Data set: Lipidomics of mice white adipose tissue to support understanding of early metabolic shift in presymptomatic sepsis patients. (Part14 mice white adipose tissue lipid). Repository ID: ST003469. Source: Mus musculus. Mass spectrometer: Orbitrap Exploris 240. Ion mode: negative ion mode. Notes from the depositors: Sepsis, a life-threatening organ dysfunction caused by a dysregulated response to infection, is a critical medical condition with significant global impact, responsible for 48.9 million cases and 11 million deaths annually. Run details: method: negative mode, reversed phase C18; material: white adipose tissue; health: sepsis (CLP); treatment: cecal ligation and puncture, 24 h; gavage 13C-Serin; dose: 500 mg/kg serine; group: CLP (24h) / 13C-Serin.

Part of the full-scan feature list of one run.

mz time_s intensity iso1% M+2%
710.078 176 1.7e5 63 -
672.149 176 1.7e5 - -
771.065 176 1.6e5 - -
768.127 176 1.5e5 - -
804.058 177 4.7e5 71 48
798.025 177 2.8e5 50 -
635.150 177 2.6e5 - -
822.064 177 2.4e5 60 -
741.135 177 2.1e5 - -
709.078 177 2.0e5 - -
780.025 177 1.6e5 58 -
767.154 177 1.6e5 - -
761.029 177 1.4e5 - -
689.137 177 1.4e5 - -
757.025 177 4.1e5 71 80
518.143 180 9.7e5 26 95
522.136 180 3.1e5 27 -
751.455 180 2.1e5 53 -
956.281 180 1.7e5 54 -
954.281 180 1.7e5 - -
964.310 180 1.6e5 67 43
473.270 181 1.1e6 22 5
486.159 181 5.3e5 25 -
570.210 181 3.0e5 32 -
505.172 181 2.5e5 27 33
745.116 181 1.8e5 67 66
457.298 181 1.7e5 29 -
560.182 181 1.5e5 - -
445.275 181 4.3e5 29 -
480.170 181 2.9e5 27 -
393.277 181 2.7e5 - -
505.051 181 1.7e5 33 27
490.199 181 1.6e5 23 -
355.158 182 5.9e5 31 -
320.886 182 2.4e5 - -
723.595 182 2.2e5 60 -
422.229 182 1.6e5 - -
426.103 183 9.6e5 23 67
420.068 183 5.2e5 20 8
594.395 183 4.3e5 48 11
